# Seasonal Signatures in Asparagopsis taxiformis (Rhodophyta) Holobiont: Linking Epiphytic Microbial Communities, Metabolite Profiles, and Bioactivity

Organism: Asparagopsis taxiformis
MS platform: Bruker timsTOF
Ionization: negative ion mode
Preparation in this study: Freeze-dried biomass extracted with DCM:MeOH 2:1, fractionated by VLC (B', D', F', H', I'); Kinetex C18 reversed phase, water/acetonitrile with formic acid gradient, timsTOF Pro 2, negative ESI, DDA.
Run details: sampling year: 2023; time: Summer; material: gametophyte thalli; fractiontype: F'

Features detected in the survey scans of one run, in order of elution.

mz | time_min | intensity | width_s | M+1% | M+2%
476.7834 | 4.98 | 2.0e3 | 23 | - | -
567.6266 | 4.98 | 2.0e3 | 8 | - | -
572.6874 | 5.00 | 4.2e3 | 24 | - | -
538.6984 | 5.00 | 3.4e3 | 14 | - | -
276.8187 | 5.00 | 2.5e3 | 49 | - | -
540.6966 | 5.00 | 2.4e3 | 16 | - | -
569.6238 | 5.00 | 2.2e3 | 8 | - | -
652.5962 | 5.00 | 2.1e3 | 7 | - | -
378.8281 | 5.02 | 5.0e3 | 11 | - | -
536.7013 | 5.02 | 2.9e3 | 9 | - | -
650.5980 | 5.02 | 2.2e3 | 8 | - | -
394.8238 | 5.02 | 2.0e3 | 8 | - | -
474.7499 | 5.02 | 1.7e3 | 12 | - | -
376.8302 | 5.05 | 3.0e3 | 12 | - | -
514.7440 | 5.05 | 2.8e3 | 8 | - | -
380.8262 | 5.05 | 2.8e3 | 14 | - | -
516.7428 | 5.05 | 2.7e3 | 11 | - | -
574.6845 | 5.05 | 1.9e3 | 19 | - | -
476.7482 | 5.05 | 1.2e3 | 8 | - | -
154.1238 | 5.07 | 2.6e3 | 5 | - | -
322.8386 | 5.07 | 1.4e3 | 11 | - | -
566.5945 | 5.09 | 5.4e3 | 11 | - | -
560.6014 | 5.09 | 5.0e3 | 11 | - | -
366.7471 | 5.09 | 2.5e3 | 20 | - | -
478.6777 | 5.09 | 1.5e3 | 7 | - | -
368.7452 | 5.11 | 4.7e3 | 19 | - | -
370.7430 | 5.11 | 2.1e3 | 24 | - | -
346.7786 | 5.14 | 2.2e3 | 61 | - | -
103.0037 | 5.14 | 1.9e3 | 80 | - | -
312.8225 | 5.14 | 1.6e3 | 52 | - | -
140.9379 | 5.16 | 5.9e3 | 10 | - | -
124.9243 | 5.16 | 2.1e3 | 11 | - | -
226.8738 | 5.16 | 1.4e3 | 54 | - | -
299.0443 | 5.16 | 1.4e3 | 19 | - | -
138.9400 | 5.18 | 5.9e3 | 10 | - | -
379.0410 | 5.18 | 4.7e3 | 7 | - | -
335.0510 | 5.18 | 3.2e3 | 5 | - | -
126.9217 | 5.18 | 2.4e3 | 14 | - | -
346.7373 | 5.18 | 1.7e3 | 5 | - | -
394.8420 | 5.18 | 1.4e3 | 12 | - | -
430.6956 | 5.21 | 4.0e3 | 40 | - | -
286.7326 | 5.21 | 3.2e3 | 60 | - | -
142.9172 | 5.21 | 3.0e3 | 66 | - | -
450.7044 | 5.21 | 1.9e3 | 33 | - | -
550.7661 | 5.21 | 1.9e3 | 14 | - | -
162.9199 | 5.21 | 1.5e3 | 41 | - | -
556.6747 | 5.23 | 3.3e3 | 12 | - | -
558.6717 | 5.23 | 3.1e3 | 12 | - | -
618.5258 | 5.23 | 2.9e3 | 28 | - | -
549.7587 | 5.23 | 2.9e3 | 5 | - | -
676.6635 | 5.23 | 2.8e3 | 5 | - | -
560.6705 | 5.23 | 2.2e3 | 7 | - | -
392.8435 | 5.23 | 1.7e3 | 12 | - | -
764.3628 | 5.25 | 4.4e3 | 24 | - | -
611.5810 | 5.25 | 3.7e3 | 7 | - | -
140.9193 | 5.25 | 3.1e3 | 54 | - | -
284.7339 | 5.25 | 2.9e3 | 51 | - | -
240.0789 | 5.25 | 2.9e3 | 32 | - | -
609.5820 | 5.25 | 2.5e3 | 5 | - | -
329.2332 | 5.25 | 2.3e3 | 15 | - | -
414.7462 | 5.25 | 2.0e3 | 5 | - | -
412.7491 | 5.25 | 1.6e3 | 8 | - | -
323.7605 | 5.25 | 1.4e3 | 29 | - | -
550.5938 | 5.25 | 1.3e3 | 12 | - | -
604.5109 | 5.28 | 3.9e3 | 25 | - | -
622.5215 | 5.28 | 3.5e3 | 23 | - | -
588.6994 | 5.28 | 2.9e3 | 16 | - | -
470.6092 | 5.28 | 2.3e3 | 25 | - | -
442.7771 | 5.28 | 2.3e3 | 16 | - | -
472.6072 | 5.28 | 2.2e3 | 29 | - | -
606.5090 | 5.28 | 2.0e3 | 19 | - | -
432.7567 | 5.28 | 1.7e3 | 9 | - | -
338.7697 | 5.28 | 1.6e3 | 24 | - | -
446.7730 | 5.30 | 6.3e3 | 12 | - | -
390.6833 | 5.30 | 5.8e3 | 31 | - | -
444.7749 | 5.30 | 5.8e3 | 16 | - | -
766.3608 | 5.30 | 4.0e3 | 24 | - | -
638.6135 | 5.30 | 3.1e3 | 9 | - | -
586.7020 | 5.30 | 2.3e3 | 13 | - | -
452.5990 | 5.30 | 2.1e3 | 26 | - | -
378.8451 | 5.30 | 2.0e3 | 5 | - | -
590.6978 | 5.30 | 2.0e3 | 15 | - | -
382.8421 | 5.30 | 2.0e3 | 5 | - | -
598.5165 | 5.30 | 1.8e3 | 22 | - | -
390.7470 | 5.30 | 1.6e3 | 9 | - | -
452.7026 | 5.30 | 1.6e3 | 29 | - | -
448.7066 | 5.30 | 1.5e3 | 9 | - | -
490.7812 | 5.30 | 1.3e3 | 7 | - | -
450.6002 | 5.30 | 1.3e3 | 11 | - | -
602.5127 | 5.32 | 5.4e3 | 23 | - | -
600.5147 | 5.32 | 4.6e3 | 22 | - | -
620.5233 | 5.32 | 4.6e3 | 23 | - | -
434.6914 | 5.32 | 4.5e3 | 37 | - | -
392.6814 | 5.32 | 4.3e3 | 31 | - | -
762.3646 | 5.32 | 3.8e3 | 23 | - | -
376.7305 | 5.32 | 3.4e3 | 5 | - | -
380.8440 | 5.32 | 3.4e3 | 9 | - | -
378.7289 | 5.32 | 3.1e3 | 5 | - | -
306.7614 | 5.32 | 2.8e3 | 35 | - | -
118.9114 | 5.32 | 2.7e3 | 86 | - | -
312.7552 | 5.32 | 2.5e3 | 26 | - | -
448.7703 | 5.32 | 2.2e3 | 16 | - | -
760.3664 | 5.32 | 2.0e3 | 24 | - | -
456.6577 | 5.32 | 1.8e3 | 5 | - | -
460.7685 | 5.32 | 1.7e3 | 7 | - | -
340.7675 | 5.32 | 1.5e3 | 19 | - | -
624.5186 | 5.32 | 1.4e3 | 21 | - | -
616.5267 | 5.32 | 1.4e3 | 19 | - | -
386.6872 | 5.32 | 1.2e3 | 13 | - | -
502.5784 | 5.34 | 3.4e3 | 11 | - | -
458.6572 | 5.34 | 3.1e3 | 5 | - | -
454.5962 | 5.34 | 2.7e3 | 21 | - | -
552.5967 | 5.34 | 2.3e3 | 18 | - | -
550.5981 | 5.34 | 1.8e3 | 9 | - | -
432.6934 | 5.36 | 6.1e3 | 35 | - | -
504.5769 | 5.36 | 4.1e3 | 9 | - | -
460.5859 | 5.36 | 3.7e3 | 7 | - | -
458.5890 | 5.36 | 3.7e3 | 7 | - | -
456.5930 | 5.36 | 2.1e3 | 18 | - | -
500.5808 | 5.36 | 2.0e3 | 8 | - | -
436.6888 | 5.36 | 2.0e3 | 36 | - | -
261.0596 | 5.36 | 1.9e3 | 22 | - | -
506.5747 | 5.36 | 1.8e3 | 7 | - | -
212.8376 | 5.36 | 1.1e3 | 14 | - | -
388.6852 | 5.38 | 3.8e3 | 31 | - | -
377.6717 | 5.38 | 3.4e3 | 33 | - | -
642.5935 | 5.38 | 3.2e3 | 13 | - | -
120.9094 | 5.38 | 2.7e3 | 83 | - | -
625.5152 | 5.38 | 2.4e3 | 7 | - | -
221.0671 | 5.38 | 2.2e3 | 37 | - | -
644.5893 | 5.38 | 1.9e3 | 11 | - | -
290.7489 | 5.38 | 1.7e3 | 25 | - | -
623.5178 | 5.41 | 2.7e3 | 8 | - | -
632.6044 | 5.41 | 2.4e3 | 6 | - | -
480.7606 | 5.41 | 2.1e3 | 6 | - | -
538.5455 | 5.41 | 2.0e3 | 7 | - | -
498.1259 | 5.41 | 2.0e3 | 9 | - | -
240.7519 | 5.41 | 1.9e3 | 40 | - | -
768.3586 | 5.41 | 1.9e3 | 23 | - | -
241.0753 | 5.41 | 1.6e3 | 20 | - | -
621.5199 | 5.41 | 1.5e3 | 6 | - | -
394.6790 | 5.41 | 1.1e3 | 16 | - | -
450.6447 | 5.43 | 4.0e3 | 9 | - | -
440.8645 | 5.43 | 3.9e3 | 13 | - | -
500.1241 | 5.43 | 3.0e3 | 7 | - | -
474.7679 | 5.43 | 2.9e3 | 11 | - | -
440.1817 | 5.43 | 2.7e3 | 7 | - | -
438.8665 | 5.43 | 2.2e3 | 7 | - | -
442.8633 | 5.43 | 1.7e3 | 9 | - | -
321.7625 | 5.43 | 1.2e3 | 19 | - | -
486.6693 | 5.45 | 4.5e3 | 7 | - | -
478.6773 | 5.45 | 4.4e3 | 9 | - | -
600.6822 | 5.48 | 5.3e3 | 10 | - | -
596.6865 | 5.48 | 5.2e3 | 10 | - | -
678.6123 | 5.48 | 3.8e3 | 7 | - | -
680.6095 | 5.48 | 3.2e3 | 7 | - | -
268.8278 | 5.48 | 3.1e3 | 10 | - | -
270.8255 | 5.48 | 2.0e3 | 6 | - | -
164.0717 | 5.51 | 3.7e3 | 10 | - | -
446.7551 | 5.51 | 3.1e3 | 10 | - | -
448.7520 | 5.51 | 2.6e3 | 11 | - | -
456.6743 | 5.51 | 2.2e3 | 12 | - | -
530.6602 | 5.51 | 1.7e3 | 5 | - | -
594.6885 | 5.51 | 1.6e3 | 7 | - | -
428.6980 | 5.51 | 1.3e3 | 14 | - | -
202.0511 | 5.53 | 4.4e3 | 7 | - | -
410.6697 | 5.53 | 4.4e3 | 8 | - | -
739.5242 | 5.53 | 3.1e3 | 5 | - | -
528.6636 | 5.53 | 2.3e3 | 11 | - | -
741.5221 | 5.53 | 2.0e3 | 5 | - | -
309.1709 | 5.55 | 6.0e3 | 14 | - | -
428.8472 | 5.55 | 3.8e3 | 8 | - | -
560.6865 | 5.55 | 3.5e3 | 23 | - | -
478.7183 | 5.55 | 3.5e3 | 24 | - | -
424.8514 | 5.55 | 3.5e3 | 9 | - | -
526.6664 | 5.55 | 2.6e3 | 33 | - | -
564.6942 | 5.55 | 2.4e3 | 6 | - | -
354.7202 | 5.57 | 4.8e3 | 9 | - | -
568.6911 | 5.57 | 4.6e3 | 11 | - | -
566.6935 | 5.57 | 3.7e3 | 9 | - | -
257.9425 | 5.57 | 3.1e3 | 6 | - | -
358.7153 | 5.57 | 3.1e3 | 8 | - | -
558.6877 | 5.57 | 2.5e3 | 28 | - | -
456.6568 | 5.57 | 1.8e3 | 16 | - | -
642.6076 | 5.57 | 1.7e3 | 6 | - | -
352.7225 | 5.57 | 1.7e3 | 6 | - | -
290.8476 | 5.57 | 1.4e3 | 24 | - | -
452.6615 | 5.59 | 5.2e3 | 9 | - | -
524.6668 | 5.59 | 5.1e3 | 28 | - | -
404.7448 | 5.59 | 5.1e3 | 21 | - | -
520.6698 | 5.59 | 4.9e3 | 26 | - | -
454.6580 | 5.59 | 4.7e3 | 8 | - | -
356.7177 | 5.59 | 4.7e3 | 9 | - | -
838.4622 | 5.59 | 4.4e3 | 8 | - | -
671.5027 | 5.59 | 4.1e3 | 9 | - | -
439.6782 | 5.59 | 3.1e3 | 6 | - | -
669.5048 | 5.59 | 2.8e3 | 6 | - | -
673.5023 | 5.59 | 2.5e3 | 8 | - | -
584.6232 | 5.59 | 2.3e3 | 5 | - | -
582.6252 | 5.59 | 2.1e3 | 15 | - | -
